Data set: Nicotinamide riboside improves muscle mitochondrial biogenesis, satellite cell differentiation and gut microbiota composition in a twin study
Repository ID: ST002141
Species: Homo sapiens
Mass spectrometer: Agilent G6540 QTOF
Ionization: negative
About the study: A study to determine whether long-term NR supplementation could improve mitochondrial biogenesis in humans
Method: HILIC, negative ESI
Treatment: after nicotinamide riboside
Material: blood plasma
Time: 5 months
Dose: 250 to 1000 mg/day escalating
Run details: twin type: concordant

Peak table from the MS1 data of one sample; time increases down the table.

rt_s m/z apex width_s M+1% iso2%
128 318.009 1.1e3 5 - -
128 492.996 1.0e3 21 - -
128 650.998 9.6e2 5 - -
128 529.000 9.5e2 27 - -
128 738.998 9.2e2 13 - -
128 596.995 8.3e2 9 - -
128 554.998 1.0e3 9 - -
128 683.003 9.3e2 31 - -
128 581.001 8.7e2 16 - -
128 348.995 8.7e2 9 - -
128 831.004 8.5e2 24 - -
128 460.991 8.4e2 9 - -
129 404.991 1.0e3 2 - -
129 558.997 9.8e2 20 - -
129 502.995 9.0e2 23 - -
129 468.996 1.2e3 44 - -
129 334.991 1.2e3 36 - -
129 598.998 1.1e3 43 - -
129 250.995 1.1e3 13 - -
129 344.985 1.0e3 14 - -
129 478.997 1.0e3 16 - -
129 378.997 9.5e2 21 - -
129 691.004 9.3e2 15 - -
129 392.990 8.9e2 15 - -
129 935.004 8.9e2 50 - -
129 644.995 8.7e2 11 - -
129 512.996 8.6e2 11 - -
130 549.003 1.3e3 12 - -
130 300.992 1.1e3 7 - -
130 352.992 1.1e3 12 - -
130 642.996 9.9e2 7 - -
130 628.998 9.5e2 19 - -
131 623.001 1.2e3 4 - -
131 651.003 1.0e3 12 - -
131 845.004 9.3e2 23 - -
131 290.993 8.5e2 6 - -
131 659.001 1.1e3 20 - -
131 292.987 1.1e3 12 - -
131 570.996 1.0e3 27 - -
131 715.000 1.0e3 73 - -
131 473.000 1.0e3 20 - -
131 503.002 9.0e2 5 - -
131 394.987 8.9e2 10 - -
132 342.990 1.3e3 8 - -
132 318.994 1.3e3 7 - -
132 218.989 1.3e3 9 - -
132 368.989 1.2e3 24 - -
132 384.993 1.2e3 23 - -
132 432.993 1.2e3 14 - -
132 547.000 1.1e3 32 - -
132 248.960 8.9e2 10 - -
132 312.991 8.8e2 34 - -
132 398.993 8.7e2 11 - -
132 552.997 1.1e3 39 - -
132 474.997 1.1e3 15 - -
132 667.000 1.1e3 13 - -
132 634.998 1.0e3 26 - -
132 909.009 8.7e2 11 - -
132 341.003 8.6e2 5 - -
133 881.003 8.6e2 19 - -
133 620.995 8.4e2 17 - -
134 396.991 1.2e3 8 - -
134 432.996 1.2e3 42 - -
134 487.002 1.0e3 13 - -
134 600.998 1.0e3 33 - -
134 448.998 9.6e2 8 - -
134 741.002 9.5e2 26 - -
134 597.000 9.4e2 13 - -
134 499.003 8.5e2 4 - -
134 614.994 1.1e3 4 - -
134 510.999 1.0e3 20 - -
134 256.988 1.0e3 12 - -
134 406.990 9.7e2 17 - -
134 431.000 9.6e2 9 - -
134 745.009 8.7e2 4 - -
134 593.001 8.5e2 13 - -
135 424.994 1.2e3 14 - -
135 537.001 1.0e3 57 - -
135 566.997 9.7e2 12 - -
135 442.997 9.0e2 12 - -
135 606.992 8.8e2 7 - -
136 564.996 1.2e3 15 - -
136 695.000 9.4e2 13 - -
136 669.003 9.4e2 36 - -
136 700.998 9.3e2 18 - -
136 556.994 9.1e2 24 - -
136 542.995 8.7e2 12 - -
136 326.994 1.3e3 7 - -
136 618.996 1.1e3 6 - -
136 734.997 1.0e3 18 - -
136 414.989 9.9e2 8 - -
136 747.004 9.8e2 39 - -
136 392.988 8.4e2 5 - -
137 438.994 1.1e3 40 - -
137 550.996 9.4e2 16 - -
137 452.992 8.8e2 4 - -
137 825.006 8.3e2 32 - -
137 394.994 1.2e3 4 - -
137 316.992 1.1e3 9 - -
137 508.991 1.0e3 6 - -
137 545.000 9.6e2 12 - -
137 733.008 8.7e2 5 - -
137 705.002 8.5e2 6 - -
137 280.990 8.3e2 6 - -
138 452.998 1.2e3 10 - -
138 426.988 9.3e2 19 - -
138 388.990 9.2e2 10 - -
138 562.992 8.5e2 4 - -
139 436.996 1.0e3 27 - -
139 615.001 1.0e3 14 - -
139 767.002 8.4e2 20 - -
139 454.999 1.3e3 13 - -
139 434.997 1.0e3 16 - -
139 414.998 1.0e3 25 - -
139 259.000 9.9e2 17 - -
139 512.998 9.6e2 22 - -
139 532.994 9.0e2 6 - -
139 523.002 8.8e2 12 - -
139 779.005 8.8e2 55 - -
140 384.990 1.1e3 14 - -
140 496.997 9.4e2 21 - -
140 551.002 8.7e2 6 - -
140 607.006 8.6e2 2 - -
140 608.993 8.4e2 9 - -
140 374.993 1.3e3 9 - -
140 298.995 1.1e3 16 - -
140 520.997 1.0e3 25 - -
140 322.997 9.6e2 9 - -
140 314.995 9.1e2 7 - -
140 302.992 8.7e2 7 - -
140 619.004 8.6e2 20 - -
140 632.999 8.5e2 9 - -
140 529.003 8.4e2 5 - -
140 876.999 8.4e2 15 - -
140 643.004 8.3e2 28 - -
140 342.989 8.3e2 9 - -
141 494.994 9.7e2 43 - -
141 442.990 9.3e2 12 - -
141 250.991 9.3e2 29 - -
141 460.997 9.3e2 9 - -
141 430.997 8.8e2 14 - -
141 783.015 8.5e2 2 - -
141 710.998 8.4e2 9 - -
142 450.995 1.3e3 23 - -
142 183.016 1.2e3 4 - -
142 422.997 1.1e3 44 - -
142 340.999 1.0e3 10 - -
142 535.002 9.0e2 7 - -
142 587.007 8.8e2 7 - -
142 570.991 8.3e2 7 - -
142 412.986 1.1e3 5 - -
142 504.998 1.1e3 44 - -
142 590.998 8.5e2 13 - -
142 665.002 8.4e2 7 - -
143 711.007 1.2e3 31 - -
143 516.998 1.1e3 45 - -
143 530.997 1.1e3 49 - -
143 402.997 1.1e3 6 - -
143 616.994 9.3e2 12 - -
143 248.961 8.6e2 10 - -
143 602.992 8.5e2 6 - -
143 250.995 8.5e2 8 - -
143 690.993 8.5e2 11 - -
144 336.991 1.2e3 30 - -
144 448.992 1.1e3 24 - -
144 410.994 9.7e2 7 - -
144 476.991 9.2e2 15 - -
144 312.990 8.9e2 19 - -
144 783.001 8.9e2 8 - -
144 382.992 9.9e2 7 - -
144 420.997 9.8e2 31 - -
144 364.992 8.4e2 4 - -
145 372.998 1.0e3 12 - -
145 595.005 1.0e3 4 - -
145 827.002 9.2e2 32 - -
145 259.000 8.6e2 25 - -
145 414.991 1.1e3 6 - -
145 544.995 9.2e2 6 - -
145 558.999 9.0e2 2 - -
145 334.991 9.0e2 24 - -
145 380.994 8.8e2 9 - -
145 468.990 8.5e2 5 - -
146 386.991 1.2e3 42 - -
146 390.998 1.2e3 47 - -
146 566.993 1.1e3 10 - -
146 521.003 1.1e3 4 - -
146 618.996 8.8e2 6 - -
146 594.985 8.3e2 4 - -
147 244.991 1.1e3 4 - -
147 462.992 9.9e2 6 - -
147 634.996 9.8e2 33 - -
147 526.991 9.3e2 7 - -
147 661.003 8.8e2 9 - -
147 821.009 8.6e2 13 - -
147 806.990 8.3e2 6 - -
147 518.998 1.1e3 13 - -
147 604.999 9.7e2 28 - -
147 455.002 9.6e2 4 - -
147 620.992 9.0e2 7 - -
148 382.997 1.1e3 55 - -
148 631.000 1.1e3 42 - -
148 697.000 1.1e3 53 - -
148 388.995 9.4e2 10 - -
148 655.003 9.3e2 13 - -
148 692.999 9.2e2 54 - -
148 547.004 9.0e2 17 - -
148 392.992 8.8e2 7 - -
148 426.995 1.1e3 12 - -
148 614.994 1.1e3 12 - -
148 446.993 1.0e3 15 - -
148 509.000 9.7e2 10 - -
148 753.004 9.2e2 28 - -
148 348.993 8.5e2 24 - -
149 416.996 1.1e3 51 - -
149 637.001 1.0e3 33 - -
149 588.996 9.9e2 37 - -
149 787.004 9.7e2 48 - -
149 689.001 9.6e2 42 - -
149 755.003 9.2e2 21 - -
150 586.998 1.1e3 20 - -
150 508.993 1.0e3 35 - -
150 560.999 9.2e2 21 - -
150 496.993 9.2e2 17 - -
150 398.996 8.7e2 4 - -
150 659.005 8.3e2 14 - -
150 502.994 1.2e3 42 - -
150 565.003 1.1e3 17 - -
150 540.991 1.1e3 18 - -
150 749.003 1.0e3 10 - -
150 568.997 9.9e2 31 - -
150 510.997 9.5e2 53 - -
150 719.004 9.5e2 8 - -
150 514.996 8.3e2 6 - -
151 314.990 1.1e3 18 - -
151 499.001 1.1e3 10 - -
151 584.998 1.1e3 19 - -
151 662.999 1.0e3 21 - -
151 520.995 1.0e3 15 - -
151 390.993 1.0e3 6 - -
151 646.999 9.7e2 23 - -
151 610.999 9.5e2 25 - -
151 759.002 9.1e2 10 - -
151 366.994 9.0e2 12 - -
151 527.003 9.0e2 9 - -
151 558.988 8.9e2 9 - -
151 354.989 8.9e2 6 - -
151 727.006 8.8e2 5 - -
151 805.002 8.6e2 19 - -
151 654.995 1.1e3 7 - -
151 540.997 1.0e3 51 - -
151 296.998 9.6e2 12 - -
151 478.996 9.5e2 17 - -
151 666.998 9.0e2 12 - -
151 556.999 8.8e2 10 - -
151 673.000 8.7e2 57 - -
151 284.996 8.6e2 38 - -
152 518.991 1.0e3 14 - -
152 274.995 9.3e2 6 - -
152 528.997 8.9e2 6 - -
152 576.991 8.4e2 11 - -
153 597.004 1.2e3 15 - -
153 454.997 1.0e3 28 - -
153 722.999 9.0e2 13 - -
153 450.992 1.1e3 4 - -
153 493.003 8.7e2 4 - -
153 448.998 8.7e2 8 - -
153 524.992 8.3e2 2 - -
154 129.019 1.1e3 7 - -
154 446.993 9.9e2 4 - -
154 482.993 9.5e2 12 - -
154 404.996 8.9e2 24 - -
154 362.997 8.7e2 7 - -
154 671.001 8.4e2 46 - -
155 307.001 1.1e3 9 - -
155 674.991 1.1e3 7 - -
155 567.001 1.0e3 6 - -
155 338.999 1.0e3 7 - -
155 522.996 1.0e3 35 - -
155 410.995 9.8e2 17 - -
155 578.999 9.7e2 24 - -
155 336.993 9.4e2 4 - -
155 296.994 8.4e2 3 - -
155 532.996 1.0e3 15 - -
155 346.994 9.8e2 35 - -
155 438.991 9.4e2 6 - -
155 699.003 9.3e2 39 - -
155 847.000 9.0e2 13 - -
155 592.999 8.5e2 15 - -
155 643.003 8.4e2 12 - -
156 226.993 1.3e3 17 - -
156 678.997 1.1e3 5 - -
156 542.998 9.9e2 23 - -
156 616.998 9.7e2 22 - -
156 596.997 8.6e2 8 - -
156 637.008 1.3e3 5 - -
156 436.998 1.2e3 11 - -
156 380.997 1.1e3 16 - -
156 531.004 9.9e2 4 - -
156 618.998 9.6e2 19 - -
156 605.003 8.7e2 17 - -
156 747.002 8.5e2 23 - -
157 256.986 1.1e3 15 - -
157 466.994 1.1e3 28 - -
157 628.996 1.1e3 19 - -
157 534.997 1.0e3 31 - -
157 598.997 9.9e2 26 - -
157 444.993 9.9e2 6 - -
157 478.991 9.4e2 8 - -
157 513.000 9.4e2 12 - -
157 851.002 8.3e2 13 - -
158 546.996 9.8e2 20 - -
158 666.990 9.3e2 5 - -
158 715.007 8.7e2 6 - -
158 524.993 8.3e2 15 - -
158 408.993 1.3e3 70 - -
158 484.998 1.1e3 21 - -
158 721.000 1.1e3 24 - -
158 632.993 1.1e3 17 - -
158 426.988 1.0e3 14 - -
158 406.992 9.9e2 9 - -
158 240.994 9.4e2 7 - -
158 402.998 8.9e2 12 - -
159 480.997 1.2e3 82 - -
159 340.996 1.1e3 10 - -
159 588.995 1.0e3 10 - -
159 498.994 9.9e2 13 - -
159 392.988 9.4e2 12 - -
159 705.002 9.0e2 17 - -
159 358.998 1.3e3 6 - -
159 448.998 1.2e3 12 - -
159 342.030 1.1e3 13 - -
159 657.002 9.7e2 28 - -
159 344.989 9.5e2 15 - -
159 180.986 9.4e2 7 - -
160 314.991 1.2e3 37 - -
160 372.996 1.1e3 24 - -
160 344.979 1.0e3 6 - -
161 530.994 1.1e3 15 - -
161 638.994 1.0e3 10 - -
161 565.001 9.5e2 10 - -
161 450.988 9.3e2 4 - -
161 526.996 9.2e2 26 - -
161 446.998 9.0e2 4 - -
161 312.994 9.0e2 3 - -
161 627.003 8.8e2 2 - -
161 396.990 1.1e3 10 - -
161 622.997 1.0e3 58 - -
161 402.993 9.5e2 6 - -
161 591.003 9.1e2 7 - -
161 553.001 8.6e2 6 - -
161 488.997 8.5e2 8 - -
161 682.997 8.3e2 11 - -
162 562.996 1.1e3 34 - -
162 342.991 1.0e3 25 - -
162 667.002 1.0e3 12 - -
162 604.993 9.8e2 5 - -
162 532.990 9.1e2 4 - -
162 456.990 9.1e2 6 - -
162 560.998 8.9e2 6 - -
162 352.995 1.3e3 23 - -
162 468.995 1.2e3 40 - -
162 566.997 1.1e3 16 - -
162 651.003 1.0e3 7 - -
162 515.002 9.9e2 7 - -
162 799.006 9.9e2 27 - -
162 590.992 9.9e2 5 - -
162 668.995 8.9e2 13 - -
163 250.996 1.1e3 4 - -
163 649.000 9.3e2 34 - -
163 723.008 9.1e2 13 - -
164 376.988 1.2e3 14 - -
164 400.992 1.1e3 28 - -
164 597.000 1.1e3 28 - -
164 464.998 1.0e3 33 - -
164 767.004 9.7e2 31 - -
164 608.998 9.3e2 28 - -
164 370.995 1.0e3 28 - -
164 424.990 9.6e2 27 - -
164 226.993 9.6e2 3 - -
165 294.986 1.3e3 4 - -
165 368.987 1.1e3 5 - -
165 544.999 1.1e3 24 - -
165 576.998 9.9e2 29 - -
165 460.995 8.8e2 10 - -
165 626.996 8.7e2 17 - -
165 906.996 8.3e2 7 - -
166 388.992 1.1e3 19 - -
166 582.996 1.0e3 20 - -
166 550.995 9.7e2 42 - -
166 366.994 9.7e2 17 - -
166 454.992 1.2e3 6 - -
166 691.001 1.0e3 31 - -
166 340.999 9.8e2 10 - -
166 825.023 9.3e2 6 - -
166 663.002 9.2e2 14 - -
166 785.000 8.9e2 28 - -
166 404.997 8.4e2 10 - -
166 492.998 8.3e2 9 - -
167 250.990 1.1e3 9 - -
167 258.997 1.0e3 7 - -
